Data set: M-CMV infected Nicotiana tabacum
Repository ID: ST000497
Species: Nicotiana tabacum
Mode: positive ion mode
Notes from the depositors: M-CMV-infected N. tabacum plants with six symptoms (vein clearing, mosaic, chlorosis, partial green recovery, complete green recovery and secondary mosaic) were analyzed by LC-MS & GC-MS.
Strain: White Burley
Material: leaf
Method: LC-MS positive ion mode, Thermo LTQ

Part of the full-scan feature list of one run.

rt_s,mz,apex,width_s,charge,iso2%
273,298.4,2.2e4,4,-,-
273,374.2,1.2e5,2,1,-
273,450.5,4.7e4,3,-,-
273,420.3,4.7e4,3,-,-
273,373.5,4.5e4,2,-,-
273,379.4,4.4e4,2,-,-
273,467.5,3.2e4,4,-,-
273,473.4,2.6e4,5,-,-
273,244.2,2.6e4,2,-,-
273,332.2,2.5e4,2,-,-
273,588.5,2.3e4,6,-,-
273,875.5,2.0e4,5,1,-
274,823.4,5.9e4,2,1,-
274,578.1,2.4e4,3,-,-
274,237.2,2.3e4,5,-,-
274,419.2,2.1e4,5,-,-
274,478.3,3.8e4,2,-,-
274,454.4,3.5e4,2,-,-
274,468.2,2.7e4,5,-,-
274,610.4,2.5e4,7,-,-
274,854.7,2.4e4,4,-,-
274,479.3,2.3e4,3,-,-
274,453.4,5.9e4,2,-,-
274,522.4,2.7e4,7,-,-
274,550.4,2.6e4,3,-,-
274,928.0,2.5e4,3,-,-
274,847.5,2.2e4,5,-,-
275,430.4,2.9e4,2,-,-
275,290.3,2.7e4,3,-,-
275,294.3,2.1e4,7,-,-
275,518.2,4.0e4,5,-,-
275,377.3,3.5e4,3,-,-
276,288.2,7.4e4,2,-,-
276,286.2,7.2e4,2,-,-
276,291.3,4.9e4,2,-,-
276,218.1,4.1e4,3,-,-
276,236.1,3.8e4,7,-,-
276,536.2,2.8e4,2,-,-
276,734.9,2.8e4,2,-,-
276,285.5,2.8e4,2,-,-
276,528.7,2.3e4,2,-,-
276,272.1,1.1e5,2,1,-
276,398.5,9.4e4,2,-,-
276,293.3,5.2e4,2,-,-
276,277.3,3.1e4,2,-,-
276,510.4,2.7e4,11,-,-
276,804.8,6.1e4,2,-,-
276,255.3,4.0e4,2,-,-
276,372.1,3.8e4,5,-,-
276,803.5,3.5e4,2,-,-
276,858.5,2.6e4,3,-,-
276,586.1,2.4e4,3,-,-
276,352.5,2.4e4,3,-,-
276,271.4,2.2e4,2,-,-
277,827.6,9.4e4,2,1,16
277,834.7,3.9e4,3,-,-
277,342.4,2.7e4,2,-,-
277,282.1,2.4e4,3,-,-
277,440.0,8.2e4,2,1,-
277,439.0,6.7e4,2,-,-
277,309.4,4.2e4,2,-,-
277,431.2,3.4e4,2,-,-
277,436.7,2.1e4,2,-,-
278,207.2,4.1e4,2,-,-
278,144.1,2.8e4,2,-,-
278,254.1,2.7e4,2,-,-
278,216.2,7.4e4,2,-,-
278,359.6,4.2e4,5,-,-
278,371.2,3.8e4,2,-,-
278,860.5,3.6e4,5,1,-
278,386.3,2.7e4,3,-,-
278,702.4,2.1e4,1,-,-
278,390.2,1.1e5,2,-,-
278,495.3,9.3e4,2,1,-
278,389.2,9.2e4,2,-,-
278,391.2,6.1e4,3,-,-
278,473.3,5.5e4,2,-,-
278,772.6,4.0e4,2,-,-
278,220.1,3.1e4,5,-,-
278,343.6,2.8e4,5,-,-
278,462.4,2.4e4,3,-,-
278,536.2,2.2e4,4,-,-
279,388.2,7.7e4,2,-,-
279,395.3,4.8e4,3,-,-
279,393.4,3.5e4,3,-,-
279,753.5,2.9e4,3,-,-
279,759.6,2.8e4,5,1,-
279,373.4,2.4e4,4,-,-
279,904.0,2.1e4,3,-,-
279,261.2,4.1e4,3,1,-
279,501.4,3.5e4,6,-,-
279,538.3,2.3e4,3,-,-
280,507.5,1.0e5,2,1,-
280,256.0,9.4e4,2,-,-
280,777.3,4.1e4,2,1,-
280,172.2,3.8e4,2,-,-
280,672.4,3.2e4,3,-,-
280,257.2,3.2e4,3,-,-
280,664.2,2.8e4,5,-,-
280,847.9,2.2e4,3,-,-
